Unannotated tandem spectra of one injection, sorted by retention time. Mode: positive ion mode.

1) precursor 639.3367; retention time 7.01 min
{"x": [97.1013,125.0971,155.1055,171.1029,209.1168,211.0952,225.1091,227.1273,331.1884,333.2014,429.2530,435.2361,437.2159,438.2196,439.2242,451.2292,452.2347,453.2413,595.3112,636.3809,637.3536,639.3354], "rel_int": [2.2,2.9,2.0,3.0,2.4,5.8,8.6,5.2,9.8,2.5,2.8,2.6,12.1,3.5,2.0,23.0,6.5,3.5,2.7,6.1,25.0,100.0]}

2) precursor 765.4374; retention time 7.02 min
{"x": [125.0960,153.0901,155.1074,171.1040,209.0791,227.1289,351.2147,353.2278,391.2456,392.2479,397.2184,437.2132,438.2216,439.2285,449.2883,455.2282,577.3336,579.3497,749.4334,762.4222,763.4287,765.4377], "rel_int": [3.6,2.2,2.1,3.6,2.4,9.9,4.2,2.4,7.8,2.1,2.3,5.9,2.3,2.3,2.5,3.1,9.2,4.9,2.4,8.5,32.7,100.0]}

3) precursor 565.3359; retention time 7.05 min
{"x": [107.0846,125.0955,153.0893,171.1022,227.1265,245.1375,251.1257,259.1694,279.1553,321.2024,363.2151,377.2292,407.2394,409.2497,421.2546,447.2722,448.2744,505.3130,545.3439,562.3431,563.3535,565.3353], "rel_int": [3.0,6.7,3.3,3.3,7.6,4.5,3.4,4.7,4.0,10.4,3.9,4.4,3.3,3.2,4.5,9.0,3.0,8.2,3.8,17.2,100.0,65.5]}

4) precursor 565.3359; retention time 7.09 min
{"x": [123.0800,125.0957,133.1013,149.0963,171.1036,205.1193,227.1271,245.1402,259.1706,321.1972,377.2335,407.2431,409.2578,421.2564,447.2723,448.2765,449.2597,505.3122,545.3414,562.3393,563.3539,565.3364], "rel_int": [3.1,7.4,2.9,2.7,4.4,2.8,4.8,2.8,3.6,2.8,2.6,3.3,2.6,8.2,11.2,4.4,3.1,5.5,2.7,13.8,85.4,100.0]}

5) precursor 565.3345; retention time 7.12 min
{"x": [95.0851,97.1007,125.0962,133.1006,165.0895,171.1021,227.1318,249.1461,321.2019,347.2205,363.2149,407.2394,421.2527,447.2723,505.3124,562.3417,563.3527,565.3357], "rel_int": [2.8,3.1,4.1,4.8,3.4,3.4,6.0,3.4,3.3,3.6,3.2,4.7,3.9,9.3,6.0,16.6,91.0,100.0]}

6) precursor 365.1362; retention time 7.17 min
{"x": [91.0549,93.0688,95.0868,105.0321,107.0498,107.0846,111.0798,121.0647,123.1169,131.0851,137.0955,147.1182,149.0952,163.1098,207.1374,209.0451,209.1182,227.0588,245.0731,363.2189,363.2545,365.1364], "rel_int": [6.4,7.1,6.5,5.0,9.0,6.8,5.4,5.3,6.1,5.3,7.6,10.9,6.0,7.3,6.1,5.9,5.8,9.9,13.4,12.2,10.9,100.0]}

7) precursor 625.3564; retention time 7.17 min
{"x": [393.9716,475.9932,477.9908,540.0064,558.0182,622.0288,623.0314,623.3663,625.3562], "rel_int": [3.2,3.2,4.4,13.1,4.0,100.0,26.7,3.3,13.0]}

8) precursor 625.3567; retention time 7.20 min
{"x": [393.9716,475.9956,477.9895,540.0065,558.0169,622.0291,623.0317,623.3741,625.3574], "rel_int": [3.2,3.3,5.1,12.8,4.3,100.0,26.5,3.4,12.4]}

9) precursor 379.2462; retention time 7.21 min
{"x": [123.0802,125.0944,131.0848,133.0649,135.1156,137.0987,159.0819,163.0744,171.0344,173.0953,208.1039,209.0477,227.0582,235.0915,245.0678,249.0724,263.0814,337.2057,345.2386,347.2541,377.2289,379.2458], "rel_int": [5.0,7.7,4.9,8.7,6.7,5.3,6.9,20.4,4.9,5.0,5.3,7.6,9.7,5.0,10.0,5.0,7.8,6.1,10.5,6.1,16.3,100.0]}

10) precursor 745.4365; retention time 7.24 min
{"x": [97.0998,125.0961,153.0912,165.0915,171.1015,189.1134,227.1279,228.1324,245.1384,369.2261,379.2118,397.2224,415.2324,416.2391,539.3226,540.3252,557.3331,709.4123,727.4254,742.4336,743.4357,745.4279], "rel_int": [8.7,35.5,14.5,8.2,51.4,37.2,100.0,13.2,14.4,24.6,12.1,37.0,32.8,8.6,27.3,15.5,30.3,14.9,15.7,15.0,35.2,60.0]}

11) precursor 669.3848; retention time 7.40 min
{"x": [97.1008,125.0963,139.1109,159.1157,167.1077,175.1137,209.1166,211.0942,227.1280,245.1355,365.1393,423.1964,435.2354,449.2557,450.2647,479.2643,623.3400,624.3431,625.3428,666.3791,667.3699,669.3875], "rel_int": [3.8,8.1,3.9,3.9,4.2,5.0,6.7,5.2,9.4,4.0,8.6,4.4,8.2,6.9,4.3,7.2,100.0,31.9,5.9,15.3,65.7,44.1]}

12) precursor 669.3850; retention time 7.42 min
{"x": [107.0855,125.0949,135.0797,153.0884,171.1003,189.1167,227.1275,239.1254,317.2054,375.2152,377.2273,423.2031,449.2530,451.2310,465.2443,479.2627,623.3414,624.3449,625.3476,666.4147,667.3666,669.3812], "rel_int": [3.4,5.2,5.2,3.6,3.6,3.8,9.1,7.8,3.5,3.6,3.8,3.9,4.2,8.3,10.3,8.4,43.4,17.4,4.7,10.3,100.0,27.2]}

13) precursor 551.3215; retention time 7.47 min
{"x": [125.0964,137.0952,165.0911,171.1024,189.1125,193.1218,195.0978,207.1364,209.0785,227.1275,239.1258,245.1388,245.1890,291.1956,369.2235,391.2104,407.2060,433.2530,533.3462,548.3616,549.3405,551.3205], "rel_int": [8.6,4.2,5.5,4.6,3.6,20.1,4.4,4.1,15.0,10.0,5.5,7.2,3.4,13.3,4.1,10.6,6.9,6.7,3.6,32.7,60.4,100.0]}

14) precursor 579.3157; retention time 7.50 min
{"x": [123.0432,123.0784,125.0966,165.0885,209.0784,210.0809,211.0945,227.1267,332.1927,335.1803,369.2255,371.2435,391.2086,392.2108,393.2260,394.2315,435.1971,436.2061,576.3245,576.3907,577.3340,579.3149], "rel_int": [2.0,2.0,3.6,1.9,19.7,4.2,1.8,4.7,1.9,1.9,2.8,1.8,16.5,3.7,8.3,2.3,7.8,2.3,17.8,3.9,37.5,100.0]}

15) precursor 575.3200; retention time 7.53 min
{"x": [125.0962,153.0901,171.1032,189.1137,191.1015,209.0788,209.1189,225.1105,227.1280,245.1374,301.1401,331.1866,332.1952,369.2209,391.2097,393.2255,417.2570,539.3215,559.3192,572.3316,573.3423,575.3198], "rel_int": [6.2,3.4,6.0,3.1,2.4,6.3,3.0,2.6,12.2,3.8,5.7,5.8,2.6,5.9,13.7,2.8,3.2,3.3,2.5,3.0,44.2,100.0]}

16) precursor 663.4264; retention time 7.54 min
{"x": [123.0825,125.0953,147.1172,163.1098,171.1000,193.1220,223.1307,227.1281,245.1363,251.1230,313.2749,335.1880,351.2056,483.3701,503.3012,505.2787,545.3475,547.3578,660.4043,661.3944,661.8940,663.4308], "rel_int": [7.0,6.5,7.5,5.9,7.8,6.1,9.5,26.7,15.5,6.6,21.4,5.7,5.6,12.0,5.5,6.1,11.0,6.6,16.9,100.0,11.9,91.1]}

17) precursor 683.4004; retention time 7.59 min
{"x": [211.0951,227.1286,437.2124,449.2510,450.2603,637.3567,638.3585,639.3607,680.4218,681.4124,683.4035], "rel_int": [3.8,4.0,7.2,11.7,3.8,100.0,37.6,7.5,9.8,20.4,24.6]}

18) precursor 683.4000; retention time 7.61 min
{"x": [125.0960,211.0921,227.1283,437.2137,449.2505,450.2539,637.3558,638.3588,639.3622,680.4282,681.4255], "rel_int": [3.4,5.2,7.1,5.4,12.6,4.8,100.0,32.7,10.0,11.1,27.6]}

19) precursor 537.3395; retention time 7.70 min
{"x": [95.0854,97.0996,121.0990,125.0949,135.1159,149.0957,151.1125,171.1033,179.1054,211.0976,227.1306,245.1385,275.2010,293.2139,319.1912,319.2199,349.2325,521.3514,534.3498,534.8287,535.3259,537.3405], "rel_int": [5.1,4.0,4.6,7.5,4.3,3.7,5.8,4.5,3.4,3.9,6.2,4.7,11.4,4.5,3.7,3.8,4.3,3.7,22.0,3.7,100.0,89.7]}

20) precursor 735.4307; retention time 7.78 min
{"x": [165.0924,167.1061,211.0939,227.1264,267.1215,275.2018,321.2052,345.2395,437.2205,439.2326,533.3456,545.3414,547.3290,548.3358,551.3538,575.3164,579.3407,677.4140,719.4377,732.4369,733.4250,735.4334], "rel_int": [3.2,3.5,2.6,4.6,2.9,3.8,4.6,3.1,4.9,6.0,2.6,3.1,8.1,2.7,4.2,3.3,2.6,2.7,4.0,14.1,48.5,100.0]}

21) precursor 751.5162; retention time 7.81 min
{"x": [125.0937,139.1134,149.0946,171.1007,193.1234,209.1212,227.1267,267.1536,291.1963,337.2009,349.2020,365.1949,393.2210,437.2171,439.2396,535.3244,565.3275,565.3763,735.4230,748.4291,749.4492,751.5188], "rel_int": [1.7,1.3,1.9,1.6,2.2,1.7,4.8,1.4,2.0,1.7,1.4,1.4,2.1,3.7,1.8,1.4,1.4,2.5,1.4,9.3,34.0,100.0]}

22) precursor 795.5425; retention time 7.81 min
{"x": [105.0678,125.0966,127.1118,171.1018,193.0812,193.1215,195.1002,209.1188,227.1287,275.2003,279.1956,431.2799,435.2719,449.2520,453.2472,493.2796,577.3253,749.4568,791.4798,792.4705,793.4652,795.5436], "rel_int": [1.5,2.5,1.4,2.6,1.8,1.5,1.4,1.7,4.9,1.8,2.3,1.5,1.6,2.2,1.6,1.5,1.4,1.6,2.3,11.2,28.8,100.0]}

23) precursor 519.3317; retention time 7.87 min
{"x": [107.0853,175.1091,227.1283,401.2257,516.3814,517.3139,517.3721,519.3307], "rel_int": [3.4,3.1,3.2,7.7,5.4,24.9,100.0,74.2]}

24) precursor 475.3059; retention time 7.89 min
{"x": [333.2021,473.2896,473.3448,475.3055], "rel_int": [4.3,8.0,100.0,36.8]}

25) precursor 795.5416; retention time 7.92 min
{"x": [163.1117,167.1082,179.1084,207.1417,227.1287,293.2097,321.2410,343.2236,453.2520,493.3184,495.2930,495.3393,497.3139,499.2927,501.3172,605.3727,607.3867,749.4529,791.4716,792.4592,793.4683,795.5442], "rel_int": [1.3,1.2,1.1,1.3,3.3,1.8,1.8,1.1,1.1,1.3,1.1,1.8,1.1,1.7,1.1,1.7,1.3,1.2,2.0,7.8,23.8,100.0]}

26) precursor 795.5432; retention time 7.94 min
{"x": [165.0904,167.1042,171.1014,209.1185,223.1364,227.1273,245.1475,321.2380,397.2214,449.2969,455.2588,494.3374,495.2931,495.3258,497.3215,501.2648,501.3217,747.4529,791.4909,792.4706,793.4708,795.5436], "rel_int": [1.3,1.2,1.5,1.6,1.2,2.5,1.1,1.4,1.3,1.8,1.2,1.3,1.6,2.2,1.6,2.5,1.2,1.2,2.3,7.6,22.3,100.0]}

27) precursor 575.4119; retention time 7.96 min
{"x": [155.1058,171.0994,173.1316,191.1033,193.1192,227.1292,245.1346,249.1099,249.1477,261.1174,261.1497,263.1605,277.2097,291.1535,347.2162,363.2203,365.2601,433.2535,459.2703,572.3688,573.3425,575.4124], "rel_int": [0.6,0.7,0.7,0.6,0.6,1.5,0.8,1.0,0.8,0.7,1.0,1.3,0.6,0.6,0.8,0.6,0.6,0.7,0.8,0.9,5.9,100.0]}

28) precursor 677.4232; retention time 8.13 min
{"x": [153.0934,165.0912,171.1034,184.0737,189.1116,227.1237,333.1660,347.2185,419.2387,447.2740,449.2507,465.2458,483.3711,493.2725,517.3013,559.3233,561.3375,635.3823,674.3822,674.4353,675.4232,677.4238], "rel_int": [7.7,4.6,5.6,6.0,5.1,5.8,5.6,5.4,6.7,5.3,5.0,7.6,5.2,5.2,4.7,6.9,9.9,9.0,9.8,18.1,59.5,100.0]}

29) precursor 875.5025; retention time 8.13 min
{"x": [125.0982,137.0935,145.1026,153.0917,165.0889,209.1180,227.1271,228.1314,307.1973,407.2391,463.2965,465.2921,475.3161,477.2889,601.3455,805.4634,871.4969,871.5547,872.5293,873.5012,873.5479,875.5042], "rel_int": [6.3,3.6,4.1,5.2,3.8,4.3,14.2,3.8,5.1,4.2,3.7,4.8,3.8,3.8,3.7,4.4,7.6,10.0,12.4,36.4,42.0,100.0]}

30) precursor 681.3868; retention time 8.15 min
{"x": [121.1018,125.0948,151.1130,153.0932,171.1029,209.0823,209.1139,211.0960,227.1275,239.1272,293.2083,393.2283,465.2443,466.2495,493.2753,494.2818,635.3746,636.3786,637.3569,678.4209,679.4289,681.3842], "rel_int": [2.8,8.7,3.0,3.2,6.7,2.9,3.1,3.4,8.0,8.6,3.2,2.8,14.2,7.4,12.3,3.9,9.4,4.3,10.4,15.5,43.2,100.0]}

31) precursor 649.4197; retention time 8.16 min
{"x": [95.0858,109.1015,153.0899,167.1068,171.1053,205.1230,227.1310,333.2040,335.1875,365.2487,431.2800,437.2587,493.2729,493.3468,505.3141,531.3658,547.3642,591.3780,633.3836,646.4186,647.4094,649.4237], "rel_int": [5.1,4.2,4.5,4.3,4.1,5.2,4.2,5.1,4.8,4.1,5.5,4.8,4.2,5.9,5.5,5.0,4.0,4.5,4.0,19.5,100.0,79.1]}

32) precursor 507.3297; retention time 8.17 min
{"x": [89.0609,93.0703,95.0858,111.0788,127.1101,145.1017,149.0953,161.1355,175.1149,191.1412,209.1159,223.1427,233.1135,291.1944,293.2143,307.1834,325.1727,361.2433,391.2384,504.3320,505.3177,507.3305], "rel_int": [9.7,5.3,5.3,5.9,5.1,6.1,10.0,5.6,7.3,4.8,14.5,4.8,10.5,5.5,5.3,7.0,5.5,5.1,10.5,16.6,75.4,100.0]}

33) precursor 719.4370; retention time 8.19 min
{"x": [123.0416,125.0954,171.1034,211.1058,227.1285,289.1785,329.1652,333.2064,397.2223,433.2607,533.3442,547.3608,559.3439,561.3389,577.3666,603.3445,699.4093,715.4321,716.4103,716.4600,717.4272,719.4357], "rel_int": [6.1,7.3,7.8,6.7,15.8,5.0,5.1,6.1,7.7,4.8,4.7,6.5,5.5,7.5,5.6,4.8,5.6,5.6,14.7,22.8,79.4,100.0]}

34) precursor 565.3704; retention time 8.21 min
{"x": [111.0805,147.1178,149.0966,151.1115,163.1122,177.0903,193.1221,195.0962,207.1023,211.0928,235.1272,239.1249,267.1217,282.2768,310.3162,321.2400,347.2206,503.3361,545.3427,562.3577,563.3552,565.3702], "rel_int": [3.3,3.3,3.4,3.3,3.3,3.5,4.8,3.3,4.0,3.6,3.4,4.9,7.0,4.8,4.8,3.9,4.8,3.2,5.6,8.6,100.0,90.5]}

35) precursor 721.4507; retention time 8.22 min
{"x": [99.0798,125.0929,147.1149,193.1261,209.0777,227.1285,235.1336,249.1522,251.1261,255.1640,291.1971,347.1872,351.2166,391.2575,397.2267,419.2395,533.3431,535.3074,561.3428,718.4493,719.4410,721.4476], "rel_int": [4.2,3.9,3.9,3.6,4.2,7.4,4.1,5.2,3.6,3.6,3.8,3.6,4.0,3.7,4.0,4.5,6.6,4.3,4.1,21.4,87.9,100.0]}

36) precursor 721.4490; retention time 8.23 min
{"x": [165.0877,171.1019,219.1383,227.1284,245.1332,261.1490,307.1958,351.1783,351.2098,391.2105,393.2209,429.2629,519.2552,531.2789,533.3089,533.3486,535.3162,561.3411,603.3964,718.4427,719.4383,721.4542], "rel_int": [4.0,5.6,5.2,5.4,4.9,4.1,5.6,5.3,7.8,4.6,4.1,4.3,4.0,4.6,5.0,8.9,4.0,7.6,4.3,34.1,100.0,90.8]}

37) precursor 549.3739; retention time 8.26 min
{"x": [125.0958,191.1046,375.1700,431.2346,509.2786,510.2827,546.3462,546.3982,547.3593,549.3746], "rel_int": [2.8,2.9,7.1,4.0,17.4,3.4,14.9,6.0,83.4,100.0]}

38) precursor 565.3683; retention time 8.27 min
{"x": [109.1037,125.0958,153.0898,191.1059,211.0940,223.1331,273.1825,282.2788,310.3141,321.2340,335.2165,347.2193,363.2395,377.2385,431.2796,449.2823,505.3118,509.2838,562.3586,562.3843,563.3572,565.3737], "rel_int": [5.0,9.0,3.9,4.6,4.6,4.6,4.6,5.7,8.3,4.8,5.1,4.9,4.5,4.0,3.9,4.1,5.3,8.3,10.1,14.5,99.6,100.0]}

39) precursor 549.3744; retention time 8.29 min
{"x": [125.0964,375.1738,509.2753,546.3462,546.4057,547.3608,549.3759], "rel_int": [2.9,3.6,10.4,13.1,6.6,71.8,100.0]}

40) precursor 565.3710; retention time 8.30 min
{"x": [133.1016,145.1010,159.1154,165.1264,171.1026,209.1160,227.1294,249.1481,263.1193,267.1205,273.1641,277.1402,282.2772,310.3108,321.2422,347.2202,545.3625,547.3812,548.3675,562.3754,563.3538,565.3723], "rel_int": [6.2,4.2,7.5,4.2,6.5,4.4,6.0,10.1,5.0,6.5,4.4,4.4,4.2,6.9,5.2,6.8,6.4,4.8,5.1,18.1,93.7,100.0]}

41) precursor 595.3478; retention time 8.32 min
{"x": [125.0953,127.1097,151.1119,155.1052,161.1315,163.1096,171.1023,189.1117,211.0958,225.1117,227.1275,239.1212,379.2075,393.2271,407.2437,437.2538,451.2377,533.3445,551.3322,592.3851,593.3997,595.3456], "rel_int": [6.2,5.9,8.0,5.5,6.3,10.6,6.1,8.0,10.7,13.1,6.1,6.1,8.5,12.0,15.8,9.1,7.6,6.2,8.4,44.8,100.0,98.3]}

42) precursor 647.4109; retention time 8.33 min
{"x": [107.0873,147.1156,155.1050,201.1396,223.1308,291.1949,317.1714,333.1700,333.2077,347.2221,349.1595,349.1966,446.2895,487.3122,489.3197,529.3516,531.3307,531.3685,631.3915,644.3881,645.3958,647.4106], "rel_int": [4.1,5.4,6.8,4.0,4.5,4.6,4.3,5.9,5.4,3.9,6.5,5.4,4.4,3.9,4.8,5.7,6.9,8.4,4.0,14.6,73.9,100.0]}

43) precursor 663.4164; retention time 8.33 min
{"x": [123.0820,147.1185,155.1083,167.0732,227.1236,305.1721,307.1898,311.3011,317.1718,349.2002,393.2503,397.1724,403.2472,419.2478,505.3324,531.2677,545.3450,547.3593,607.3895,643.4111,660.4086,661.4216], "rel_int": [5.2,5.5,6.8,4.3,6.5,8.4,5.4,4.5,10.4,4.7,4.4,4.3,4.4,7.7,5.7,4.8,10.7,10.9,6.5,4.6,29.8,100.0]}

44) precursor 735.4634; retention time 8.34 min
{"x": [95.0861,125.0952,153.0896,171.0989,196.1038,227.1266,249.1083,261.1466,293.1899,317.1779,389.2277,417.2247,435.2297,437.2180,545.3152,547.3624,617.3691,675.4162,731.4655,732.4442,733.4521,735.4631], "rel_int": [6.8,5.0,4.7,4.7,3.9,9.7,5.4,4.1,4.3,4.2,4.0,5.2,5.7,9.1,6.1,11.4,5.6,3.9,4.2,30.7,70.4,100.0]}

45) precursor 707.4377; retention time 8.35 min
{"x": [149.0961,153.0884,165.0884,171.1000,193.1199,209.1164,223.1309,227.1268,291.1932,391.2369,409.1930,483.2857,506.3173,519.3250,523.3245,547.3516,548.3793,593.3705,691.4440,704.4464,705.4285,707.4425], "rel_int": [4.7,6.0,5.3,5.7,6.7,5.0,5.4,7.8,4.6,5.1,4.4,5.1,4.9,9.5,4.6,8.5,4.9,4.7,4.6,20.0,100.0,74.0]}

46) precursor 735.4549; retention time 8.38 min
{"x": [125.0936,145.1029,163.1134,165.0882,203.1441,227.1256,231.1284,237.1097,295.1490,335.2039,393.2220,421.2533,433.2242,547.3651,563.3625,605.3553,715.4222,717.4597,731.4717,732.4626,733.4693,735.4568], "rel_int": [5.2,5.2,5.5,4.7,4.4,7.7,4.3,4.2,4.4,4.1,5.0,6.0,6.9,6.1,5.1,4.2,4.1,5.9,5.8,31.5,77.3,100.0]}

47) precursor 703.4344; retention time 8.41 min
{"x": [125.0950,171.1028,175.1459,189.1140,193.1233,227.1255,228.1309,309.2138,317.1732,347.2198,363.2167,385.2270,387.2325,443.2431,513.3418,545.3463,547.3605,561.3270,700.3954,700.4570,701.4239,703.4382], "rel_int": [14.3,16.2,5.4,9.1,5.4,17.4,7.2,5.1,6.3,6.1,7.0,6.6,5.2,5.2,12.4,7.0,9.2,5.0,9.0,10.4,49.4,100.0]}

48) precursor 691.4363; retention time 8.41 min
{"x": [125.0966,135.1185,141.0893,143.1053,181.1204,211.0932,227.1278,233.1540,245.1401,291.1996,313.2722,319.1451,397.2248,435.3080,507.3711,531.3617,535.3307,551.3187,573.3493,688.4248,689.4446,691.4340], "rel_int": [7.1,4.8,5.6,6.4,4.9,5.6,6.9,5.7,5.0,5.6,6.6,4.9,5.3,5.2,6.5,8.6,5.9,6.9,6.3,23.7,81.4,100.0]}

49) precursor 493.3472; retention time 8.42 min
{"x": [107.0840,111.0829,119.0813,123.1154,131.0846,133.0995,143.1055,149.0954,165.0911,171.1020,173.1244,175.1142,239.1264,249.1465,263.1675,335.2189,405.2933,441.2169,447.3094,490.3206,491.3322,493.3503], "rel_int": [2.6,2.7,2.5,2.8,3.5,3.3,3.5,3.4,3.5,2.4,2.6,3.4,3.2,4.7,2.8,4.4,2.6,4.9,4.1,10.8,57.1,100.0]}

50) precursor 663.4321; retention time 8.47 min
{"x": [107.0857,136.0631,139.1109,140.0694,147.1187,177.0921,193.1192,227.1283,251.1250,279.1586,311.2964,317.1696,333.2032,347.2203,419.2269,479.2992,545.3439,547.3550,660.3723,660.4167,661.4310,663.4379], "rel_int": [5.0,14.7,6.0,6.1,5.4,5.0,6.1,6.0,6.4,6.4,9.8,7.9,5.5,9.9,5.1,5.9,11.1,13.1,15.4,23.6,100.0,75.4]}

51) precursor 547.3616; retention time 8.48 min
{"x": [125.0968,133.1000,147.1154,153.0909,193.0885,193.1239,195.0980,249.1099,249.1407,261.1474,275.1244,277.1787,313.2767,321.2407,337.1994,361.2347,401.2305,431.2798,544.3781,545.3453,545.3976,547.3603], "rel_int": [2.1,2.3,1.5,1.8,1.5,1.7,1.7,2.1,2.4,2.9,1.7,1.6,1.9,3.0,1.5,2.3,2.4,1.9,1.8,30.5,13.0,100.0]}

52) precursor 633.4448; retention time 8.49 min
{"x": [95.0878,151.1101,161.1322,191.1028,227.1311,317.1760,319.1931,333.1677,347.2198,363.2053,419.2390,431.2700,477.3186,491.3239,515.2956,515.3331,517.3148,630.3591,630.4048,630.4595,631.4183,633.4508], "rel_int": [2.6,2.6,2.9,3.7,3.0,4.4,3.5,8.6,3.2,2.7,2.5,2.5,2.6,3.3,2.9,2.9,2.9,5.2,9.5,2.6,67.9,100.0]}

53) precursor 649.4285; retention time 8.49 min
{"x": [125.0961,153.0948,276.1688,277.2126,317.1711,319.1841,337.1968,347.2182,351.2174,363.2245,393.2255,421.2549,491.3326,505.3091,531.3616,532.3734,533.3668,535.3580,629.3805,646.4068,647.4132,649.4293], "rel_int": [4.3,3.4,3.5,4.5,5.9,4.3,3.6,3.9,4.6,4.1,3.5,4.2,6.5,4.1,7.2,3.4,3.6,3.5,3.7,20.4,100.0,77.2]}

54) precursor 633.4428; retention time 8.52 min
{"x": [133.0995,149.0946,163.1116,181.0836,203.1070,225.1535,263.1632,317.1721,321.2008,333.1641,334.1733,335.1802,353.2718,425.3448,477.3173,515.3426,517.3065,519.3590,613.4101,630.4053,631.4161,633.4429], "rel_int": [4.3,4.6,5.2,4.2,4.1,3.7,5.1,8.2,3.9,16.5,4.8,5.8,3.9,6.4,4.0,5.7,3.7,4.0,5.1,22.6,90.8,100.0]}

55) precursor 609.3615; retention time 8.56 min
{"x": [125.0940,151.1097,153.0909,191.1059,211.0940,239.1238,240.1297,283.2617,307.1876,371.2361,393.2241,399.2692,421.2557,422.2581,465.2454,466.2495,565.3436,569.3819,606.4085,607.3831,607.4139,609.3624], "rel_int": [5.6,3.0,4.0,3.2,4.6,8.6,3.3,3.1,3.6,3.2,13.1,6.3,21.0,4.5,9.9,3.8,11.1,4.1,7.3,22.1,28.2,100.0]}

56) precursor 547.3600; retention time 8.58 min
{"x": [71.0853,95.0853,133.1043,149.0965,213.1142,217.1439,227.1322,249.1117,251.1264,261.1429,275.1678,401.2331,433.2915,447.2716,509.4281,517.3358,544.3177,544.3751,545.2667,545.3436,545.4001,547.3599], "rel_int": [1.6,2.2,1.7,2.4,1.9,1.8,2.2,2.9,2.0,2.4,2.0,2.1,2.0,1.8,1.7,1.6,1.9,3.0,2.0,29.4,49.1,100.0]}

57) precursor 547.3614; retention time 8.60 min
{"x": [123.0808,135.1146,147.1165,165.1301,179.1049,249.1471,261.1431,263.1627,298.3464,319.2217,345.2334,385.2640,401.2234,402.2371,431.2812,435.2721,447.2754,544.3248,544.3631,545.3465,545.4022,547.3602], "rel_int": [3.4,3.2,2.8,3.8,3.5,3.4,3.7,3.7,5.2,3.4,3.1,2.8,4.0,2.8,3.1,3.1,2.8,4.3,5.5,69.4,89.1,100.0]}

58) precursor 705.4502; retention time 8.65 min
{"x": [107.0843,109.1015,123.0774,125.0946,135.1155,161.0961,171.1182,177.0871,189.1115,227.1288,247.1329,249.1870,267.1613,275.2006,419.2437,545.3423,547.3256,547.3630,561.3561,702.4283,703.4424,705.4445], "rel_int": [5.9,7.6,6.0,12.2,6.8,6.8,6.0,5.7,5.6,8.2,8.6,6.3,6.4,6.8,7.4,6.4,5.8,8.5,5.6,28.3,100.0,85.9]}

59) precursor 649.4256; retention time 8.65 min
{"x": [121.1029,141.0926,153.0914,163.1138,177.0908,227.1267,317.1678,335.1816,351.1770,393.2233,448.3119,529.3389,531.3616,532.3307,532.3649,533.3390,589.3781,629.3954,633.4384,646.4045,647.4202,649.4298], "rel_int": [4.8,5.3,4.4,4.4,10.9,5.1,4.9,5.7,5.4,4.6,4.3,4.4,8.3,5.8,10.0,4.7,5.1,4.3,5.0,27.2,100.0,80.8]}

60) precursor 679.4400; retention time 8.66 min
{"x": [81.0685,105.0678,125.0990,139.1130,151.1110,161.1291,209.1141,211.0879,237.1448,245.1349,291.1968,435.2825,521.3644,535.3340,553.3422,561.3443,563.3640,633.4079,676.4469,677.4255,677.4577,679.4354], "rel_int": [5.7,5.9,6.3,5.7,6.6,5.4,5.6,5.2,5.4,5.2,6.3,5.2,5.2,7.4,6.1,6.9,5.4,5.5,35.9,89.9,100.0,71.1]}

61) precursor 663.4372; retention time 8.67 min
{"x": [109.1005,157.0998,209.1171,306.1772,311.2941,317.1779,318.1734,335.2038,347.2146,365.2303,394.2300,403.2378,404.2416,505.3544,545.3408,546.3456,547.3657,577.4000,617.3880,660.4456,661.4273,663.4449], "rel_int": [6.1,4.4,4.3,4.4,6.2,11.1,4.7,4.6,10.4,6.7,4.4,6.0,5.3,6.5,11.5,6.6,6.7,6.6,5.9,25.0,100.0,61.0]}

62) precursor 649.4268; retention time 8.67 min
{"x": [121.1025,127.1079,140.0703,153.0902,163.0733,183.1388,319.1985,321.1693,335.1809,349.1606,349.2004,363.2118,387.2860,531.3320,531.3682,532.3749,561.3437,587.3451,646.3345,646.4119,647.4191,649.4248], "rel_int": [8.2,5.6,6.7,4.0,5.0,4.1,4.4,5.2,4.6,5.9,5.9,5.8,5.0,8.6,10.5,5.0,4.2,4.3,4.4,24.5,99.1,100.0]}

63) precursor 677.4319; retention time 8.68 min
{"x": [97.0654,125.0954,135.0797,183.1004,184.0735,200.9515,227.1280,293.1724,321.1635,347.2132,363.2129,377.1873,397.2226,437.2519,447.2562,503.2897,517.3514,561.3480,657.4440,674.4393,675.4349,677.4418], "rel_int": [5.1,7.4,6.2,5.7,10.1,5.7,9.5,5.9,6.2,8.3,8.8,6.2,5.3,5.4,5.1,7.0,5.8,7.9,5.9,20.4,96.9,100.0]}

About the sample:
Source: Homo sapiens
Mass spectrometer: maXis
Study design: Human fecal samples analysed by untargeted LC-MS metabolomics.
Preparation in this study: C18 reversed-phase UPLC coupled to Bruker Daltonics maXis Impact QTOF mass spectrometer.
Sample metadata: material: feces; method: C18 reversed-phase UPLC, Bruker maXis Impact QTOF
Project: ONR - Human- QTOF
